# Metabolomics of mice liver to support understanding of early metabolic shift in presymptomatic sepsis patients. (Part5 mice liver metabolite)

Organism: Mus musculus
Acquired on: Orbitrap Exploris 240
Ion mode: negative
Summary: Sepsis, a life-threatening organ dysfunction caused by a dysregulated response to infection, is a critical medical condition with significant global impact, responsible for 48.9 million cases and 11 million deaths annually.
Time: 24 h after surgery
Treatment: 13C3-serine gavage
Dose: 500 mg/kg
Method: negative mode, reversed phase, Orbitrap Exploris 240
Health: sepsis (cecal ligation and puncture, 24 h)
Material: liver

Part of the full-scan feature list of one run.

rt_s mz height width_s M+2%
122 238.875 1.1e5 4 -
122 153.912 1.0e5 4 -
122 223.902 9.6e4 4 -
122 213.873 9.1e4 4 -
122 144.923 8.1e4 4 -
122 293.885 7.9e4 4 -
122 123.878 7.9e4 5 -
122 143.884 7.7e4 4 -
122 148.879 6.9e4 6 -
122 228.846 6.8e4 5 -
122 199.805 6.3e4 14 -
122 133.907 6.2e4 4 -
122 248.904 6.0e4 5 -
122 165.844 6.0e4 4 -
122 119.908 5.9e4 3 -
122 283.856 5.6e4 6 -
122 265.890 5.4e4 5 -
123 100.934 2.0e5 4 -
124 330.016 5.3e4 3 -
125 178.920 3.2e5 5 -
125 180.917 1.1e5 5 -
125 375.918 7.0e4 4 -
125 214.897 5.8e4 4 -
125 267.944 5.8e4 6 -
125 201.038 5.7e4 3 -
125 367.869 5.3e4 5 -
126 232.975 3.0e5 3 -
126 227.937 2.8e5 4 -
126 229.952 2.4e5 4 -
126 187.978 2.3e5 4 -
126 188.949 2.2e5 5 -
126 268.978 2.2e5 4 -
126 313.004 1.7e5 3 -
126 92.034 1.7e5 3 -
126 229.972 1.4e5 4 -
126 183.947 1.4e5 3 -
126 332.900 1.3e5 4 23
126 203.014 1.3e5 4 -
126 144.959 1.3e5 5 -
126 420.916 1.3e5 4 -
126 155.952 1.2e5 4 -
126 185.963 1.1e5 4 -
126 227.973 1.0e5 3 -
126 234.976 1.0e5 3 -
126 221.012 8.7e4 3 -
126 376.926 8.5e4 4 -
126 87.009 8.5e4 4 -
126 71.014 6.0e4 4 -
126 225.957 5.6e4 4 -
126 242.979 5.4e4 4 -
126 390.906 5.1e4 3 -
126 173.962 2.5e5 4 -
126 346.880 2.1e5 6 -
126 377.898 9.5e4 6 33
126 241.974 7.6e4 4 -
126 392.885 7.5e4 6 -
126 199.978 7.3e4 4 -
126 464.942 6.3e4 4 -
126 535.830 5.7e4 4 -
127 102.949 2.3e5 4 -
127 188.921 6.3e4 4 -
128 262.909 9.2e4 7 -
128 334.880 8.2e4 7 -
128 179.928 7.6e4 8 -
128 262.087 7.2e4 4 -
128 260.909 7.2e4 6 -
128 259.910 5.6e4 8 -
129 213.889 2.9e5 10 -
129 215.886 1.8e5 10 -
129 223.918 1.7e5 9 -
129 233.947 1.4e5 8 -
129 169.899 9.0e4 9 -
129 256.911 6.7e4 5 -
129 210.044 6.7e4 4 -
129 189.957 5.9e4 9 -
129 225.915 5.4e4 9 -
129 171.896 5.2e4 9 -
129 244.130 3.5e5 4 -
129 102.949 2.4e5 5 -
129 379.877 8.3e4 5 27
129 339.838 7.2e4 8 -
129 369.848 5.7e4 4 -
130 228.099 5.7e4 4 -
130 183.848 5.5e4 5 -
132 100.934 3.0e5 2 -
132 341.984 2.6e5 4 54
132 352.013 1.4e5 4 32
132 243.968 1.0e5 3 -
132 173.093 8.9e4 4 -
132 362.042 8.9e4 4 -
135 129.936 2.7e5 15 -
135 173.926 1.2e5 15 -
135 144.923 1.0e5 9 -
135 201.957 7.5e4 5 -
135 85.947 7.4e4 8 -
136 119.908 5.9e4 7 -
137 102.949 2.5e5 11 -
137 102.934 6.6e4 23 -
137 656.715 5.6e4 8 -
137 191.020 5.2e4 7 -
138 133.907 8.8e4 14 -
140 148.044 3.3e5 4 -
140 304.869 2.2e5 13 -
140 293.975 1.9e5 4 -
140 360.953 1.8e5 4 -
140 442.017 1.7e5 2 -
140 248.976 1.4e5 4 -
140 614.838 1.2e5 4 -
140 284.934 1.1e5 4 -
140 283.946 9.8e4 4 -
140 301.982 9.0e4 4 -
140 350.925 8.5e4 4 -
140 238.948 7.8e4 4 -
140 274.859 7.5e4 14 -
140 326.964 7.5e4 4 -
140 338.971 7.0e4 4 -
140 158.908 6.1e4 15 -
140 336.993 6.1e4 4 -
140 233.953 5.5e4 2 -
140 305.944 5.2e4 4 -
140 272.909 2.8e5 4 -
140 282.937 2.6e5 4 -
140 451.905 2.2e5 4 -
140 274.906 1.9e5 4 -
140 310.882 1.4e5 4 -
140 308.885 1.2e5 4 -
140 170.833 9.7e4 7 -
140 406.959 9.0e4 4 -
141 172.830 6.0e4 8 -
141 168.836 5.8e4 7 -
143 295.903 1.0e5 4 34
143 275.845 6.6e4 4 -
143 101.934 5.2e4 4 -
144 235.076 1.1e5 4 -
144 305.932 1.1e5 4 -
144 285.874 9.8e4 4 -
144 115.004 9.5e4 4 -
144 272.173 6.9e4 4 -
144 277.937 6.5e4 4 -
144 287.871 6.2e4 4 -
144 71.014 5.8e4 4 -
146 102.949 3.1e5 14 -
146 326.830 6.5e4 6 -
146 344.866 6.2e4 18 -
146 182.897 5.6e4 12 -
147 134.865 3.7e5 8 -
147 155.874 2.4e5 7 -
147 157.872 1.6e5 8 -
147 136.863 1.4e5 7 -
147 183.848 5.6e4 6 -
148 126.881 1.2e5 6 -
148 164.836 7.7e4 6 -
148 128.878 7.4e4 6 -
148 187.861 6.9e4 6 -
148 257.914 6.7e4 88 -
148 139.051 5.2e4 3 -
148 160.842 2.3e5 6 96
148 258.182 2.3e5 4 -
148 134.988 9.4e4 45 -
148 306.077 7.9e4 5 -
149 231.871 8.8e4 22 -
149 256.955 7.9e4 9 -
150 219.845 2.5e5 34 -
150 229.874 2.2e5 52 -
150 221.842 1.7e5 37 -
150 255.822 1.1e5 31 -
150 265.851 5.7e4 48 -
151 123.878 1.3e5 12 -
151 210.879 6.9e4 7 -
152 163.847 3.0e5 8 -
152 161.850 2.7e5 9 -
152 144.923 2.1e5 4 -
152 197.808 1.9e5 9 -
152 173.926 1.8e5 6 -
152 129.867 1.6e5 9 -
152 119.908 1.6e5 3 -
152 189.871 1.4e5 11 -
152 195.811 1.3e5 9 -
152 85.947 1.2e5 4 -
152 165.844 1.1e5 8 -
152 228.846 1.0e5 9 -
152 171.947 8.2e4 4 -
152 283.856 8.1e4 8 -
152 101.934 8.1e4 3 -
152 199.805 7.3e4 9 -
152 115.921 7.2e4 4 -
152 163.897 6.5e4 4 -
152 134.895 6.5e4 4 -
152 99.926 6.3e4 3 -
152 285.853 5.7e4 7 -
152 240.872 5.5e4 9 -
152 157.863 5.0e4 9 -
152 179.842 5.0e4 9 -
153 187.874 2.2e5 9 -
153 148.879 1.0e5 68 -
153 230.843 7.1e4 9 -
153 102.934 7.1e4 16 -
157 309.989 3.5e5 4 -
157 228.968 3.3e5 5 -
157 217.931 2.5e5 4 -
